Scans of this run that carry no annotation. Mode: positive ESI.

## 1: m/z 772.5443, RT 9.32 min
109.102:1 124.998:1 184.074:100 185.075:7 195.003:5 263.234:1 337.276:2 341.307:1 597.489:1 603.535:14 604.539:4 605.539:1 631.570:3 632.572:3 754.539:10 755.536:5 756.553:1 772.538:1

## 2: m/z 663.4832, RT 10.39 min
109.100:3 145.027:21 146.032:5 177.055:100 178.057:17 405.227:2 661.369:2 661.465:18

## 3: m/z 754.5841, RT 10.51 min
184.073:100 259.242:12 264.270:10 276.268:78 277.272:22 280.263:49 294.278:11 346.312:10 376.319:14 394.329:16 510.499:10 526.501:12 538.502:26 556.507:30 557.508:12 574.520:20 575.519:14 736.567:12

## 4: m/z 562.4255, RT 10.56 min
262.251:17 264.266:7 294.115:16 295.120:16 308.129:32 309.132:11 322.141:5 350.175:7 364.187:6 378.205:7 392.222:7 406.239:5 420.257:5 434.265:5 448.285:4 546.396:4 547.402:8 562.427:100

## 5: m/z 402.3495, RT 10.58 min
85.102:4 111.045:15 121.065:4 124.052:3 136.052:39 137.060:100 138.067:48 139.071:4 149.059:4 149.096:4 150.067:16 151.074:4 163.076:10 177.091:79 178.094:10 191.106:5 192.113:3 402.349:59

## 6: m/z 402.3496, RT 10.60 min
108.058:4 109.065:3 111.044:5 121.065:4 136.052:41 137.060:100 138.067:41 139.071:4 149.060:6 149.096:5 150.068:15 151.073:3 163.076:9 177.091:71 178.095:10 191.106:4 192.116:3 402.349:50

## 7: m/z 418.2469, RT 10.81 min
81.072:2 95.085:3 122.072:3 123.082:3 137.060:2 145.098:2 149.023:3 150.068:23 151.076:100 152.079:12 153.059:2 164.092:2 177.089:4 178.095:2 191.107:22 192.113:3 373.311:2 416.368:28

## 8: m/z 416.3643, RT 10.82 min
107.051:1 111.042:1 122.074:3 123.081:3 149.025:1 150.068:24 151.075:100 152.080:17 163.075:2 163.110:1 164.084:2 165.091:2 177.091:6 191.107:23 192.111:3 205.122:2 373.310:1 416.366:34

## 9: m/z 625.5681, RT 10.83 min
289.943:1 331.953:2 351.960:1 393.970:3 413.977:2 415.972:2 455.987:3 475.993:4 477.989:6 478.991:1 540.006:14 541.008:3 558.016:5 559.018:1 622.029:100 623.032:34 624.033:5

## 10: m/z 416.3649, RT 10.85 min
122.072:1 123.081:3 135.080:2 137.058:2 138.068:1 149.095:1 150.068:20 151.075:100 152.081:14 153.081:2 163.076:2 164.083:3 165.091:2 177.092:8 191.107:18 192.111:3 205.122:2 416.365:28

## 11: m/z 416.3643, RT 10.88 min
123.083:4 149.100:2 150.068:19 151.075:100 152.080:13 164.083:2 177.090:8 191.108:16 205.120:3 416.364:21

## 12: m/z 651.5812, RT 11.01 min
86.098:26 115.965:7 121.103:7 264.274:6 324.327:38 325.332:10 341.353:100 342.359:31 343.363:6 396.326:13 413.354:77 414.353:20 606.489:16 607.491:10 634.467:7 649.456:7 649.505:7 651.585:53

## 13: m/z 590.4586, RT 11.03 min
294.113:7 295.118:9 308.128:15 309.134:5 322.145:4 350.172:3 378.203:4 392.222:4 393.229:3 406.238:4 420.254:3 434.267:3 448.287:3 462.304:2 476.313:2 574.424:3 575.434:3 590.457:100

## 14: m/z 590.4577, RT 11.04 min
188.108:3 294.113:9 295.120:11 296.125:3 308.128:19 309.133:6 322.145:4 350.176:5 364.190:4 378.207:5 392.221:5 406.239:6 420.252:4 448.285:3 462.301:3 574.426:3 575.432:4 590.457:100

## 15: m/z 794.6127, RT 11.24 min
184.071:2 195.003:5 421.245:1 473.159:1 603.535:2 791.553:1 794.612:100

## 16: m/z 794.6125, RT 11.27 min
184.072:13 192.046:5 195.005:14 337.171:5 473.158:4 603.539:4 674.436:4 791.553:6 794.611:100

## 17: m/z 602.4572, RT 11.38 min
306.282:11 321.136:8 322.142:7 341.351:5 365.354:11 376.189:3 391.211:3 433.266:4 461.293:3 474.297:5 503.341:4 516.346:5 517.349:4 531.364:3 587.435:7 588.445:3 599.550:4 602.458:100

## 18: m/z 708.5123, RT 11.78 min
439.206:10 495.267:68 496.270:26 551.327:86 552.330:42 553.333:9 607.391:100 608.396:49 609.395:9 610.401:4 663.454:99 664.457:46 665.460:10 708.522:4

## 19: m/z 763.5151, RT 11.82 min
59.064:5 101.072:100 120.967:26 164.008:61 184.073:14 263.236:5 439.216:8 457.234:5 599.506:29 600.504:10 621.487:48 622.485:20 623.500:28 624.507:14 719.458:38 720.467:14 721.474:6 763.504:23

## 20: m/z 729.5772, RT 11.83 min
184.076:3 333.204:33 334.206:4 685.437:100 686.438:64 687.442:16 688.439:2 704.434:2 727.459:2 727.518:2 729.580:46

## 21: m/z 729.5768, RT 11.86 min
333.204:59 334.209:11 335.208:4 563.470:4 564.475:4 685.435:33 686.437:24 687.441:4 729.580:100

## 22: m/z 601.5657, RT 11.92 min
367.375:1 601.565:100

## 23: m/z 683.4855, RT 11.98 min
90.978:4 495.257:3 607.386:3 615.421:4 615.499:100 616.502:44 617.501:9

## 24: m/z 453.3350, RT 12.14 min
115.961:18 187.037:100 200.199:23

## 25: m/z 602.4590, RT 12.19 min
115.964:6 188.109:5 204.103:24 322.143:4 323.152:20 348.162:5 376.200:5 391.216:6 404.221:9 432.256:4 446.272:6 447.273:4 474.303:5 475.304:4 502.333:5 516.340:6 572.409:4 602.456:100

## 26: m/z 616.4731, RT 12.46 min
149.098:11 201.117:8 204.102:12 216.138:18 217.147:6 337.165:16 338.168:8 362.173:12 447.279:5 475.990:8 477.984:13 488.307:8 530.362:8 531.362:5 540.004:23 558.020:7 616.472:100

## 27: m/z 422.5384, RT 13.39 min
131.001:100 149.015:82 167.026:23 264.913:14 313.148:13 331.952:13 375.223:22 393.966:12 413.985:12

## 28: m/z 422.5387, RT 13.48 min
131.004:100 149.018:39 167.024:34 331.951:24 355.189:35 375.227:30

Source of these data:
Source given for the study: food metagenome
Instrument: maXis
Setting: solid material, frozen
Food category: food_source_complex
Material: Grain_mixtures_zoo_foods_corn_base
Extract: ethanol-water (19:1)
Method: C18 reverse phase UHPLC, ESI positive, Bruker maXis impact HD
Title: GFOP - Food - Beverage - Data set 1
Accession: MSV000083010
